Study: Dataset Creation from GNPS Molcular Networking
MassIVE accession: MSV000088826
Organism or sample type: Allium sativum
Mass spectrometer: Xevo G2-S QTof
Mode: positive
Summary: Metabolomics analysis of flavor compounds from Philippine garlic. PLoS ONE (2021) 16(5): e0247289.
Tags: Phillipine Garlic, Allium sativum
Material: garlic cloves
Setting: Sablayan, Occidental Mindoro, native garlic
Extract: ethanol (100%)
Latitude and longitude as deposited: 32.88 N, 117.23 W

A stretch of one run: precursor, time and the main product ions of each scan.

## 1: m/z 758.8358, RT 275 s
质荷比 | 相对强度
---: | ---:
184.0739 | 1.00

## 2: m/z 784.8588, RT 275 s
质荷比 | 相对强度
---: | ---:
184.0739 | 1.00
185.0772 | 0.04
782.5443 | 0.05

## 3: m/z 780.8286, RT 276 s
质荷比 | 相对强度
---: | ---:
184.0739 | 1.00
721.4619 | 0.66

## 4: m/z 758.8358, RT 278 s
质荷比 | 相对强度
---: | ---:
184.0739 | 1.00

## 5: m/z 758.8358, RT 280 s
质荷比 | 相对强度
---: | ---:
184.0739 | 1.00
185.0744 | 0.04

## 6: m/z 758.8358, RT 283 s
质荷比 | 相对强度
---: | ---:
184.0739 | 1.00
185.0744 | 0.02

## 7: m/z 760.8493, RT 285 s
质荷比 | 相对强度
---: | ---:
184.0739 | 1.00
185.0772 | 0.04
758.5536 | 0.04

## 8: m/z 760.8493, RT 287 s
质荷比 | 相对强度
---: | ---:
184.0739 | 1.00
185.0772 | 0.05
758.5536 | 0.04

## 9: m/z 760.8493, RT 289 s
质荷比 | 相对强度
---: | ---:
184.0739 | 1.00
185.0717 | 0.06
758.5593 | 0.07

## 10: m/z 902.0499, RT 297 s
质荷比 | 相对强度
---: | ---:
899.6928 | 1.00

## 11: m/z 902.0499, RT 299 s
质荷比 | 相对强度
---: | ---:
899.6989 | 1.00

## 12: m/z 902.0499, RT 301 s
质荷比 | 相对强度
---: | ---:
899.7051 | 1.00

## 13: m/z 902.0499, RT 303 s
质荷比 | 相对强度
---: | ---:
899.6928 | 1.00

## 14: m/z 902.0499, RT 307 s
质荷比 | 相对强度
---: | ---:
899.6928 | 1.00

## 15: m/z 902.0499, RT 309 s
质荷比 | 相对强度
---: | ---:
899.7051 | 1.00

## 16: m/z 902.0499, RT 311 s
质荷比 | 相对强度
---: | ---:
899.7173 | 1.00

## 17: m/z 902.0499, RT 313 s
质荷比 | 相对强度
---: | ---:
899.6928 | 1.00

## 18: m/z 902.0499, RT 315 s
质荷比 | 相对强度
---: | ---:
900.7116 | 0.07
901.7188 | 1.00

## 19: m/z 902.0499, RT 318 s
质荷比 | 相对强度
---: | ---:
900.7055 | 0.05
900.8221 | 0.01
901.7188 | 1.00

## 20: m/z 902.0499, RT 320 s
质荷比 | 相对强度
---: | ---:
900.6993 | 0.04
900.8221 | 0.01
901.7188 | 1.00
901.8478 | 0.01

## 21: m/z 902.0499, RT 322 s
质荷比 | 相对强度
---: | ---:
900.7116 | 0.03
900.8221 | 0.01
901.7249 | 1.00

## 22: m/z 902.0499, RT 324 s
质荷比 | 相对强度
---: | ---:
900.7116 | 0.03
901.7249 | 1.00

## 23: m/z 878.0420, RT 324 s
质荷比 | 相对强度
---: | ---:
875.6981 | 1.00

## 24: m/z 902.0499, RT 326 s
质荷比 | 相对强度
---: | ---:
601.5031 | 1.00
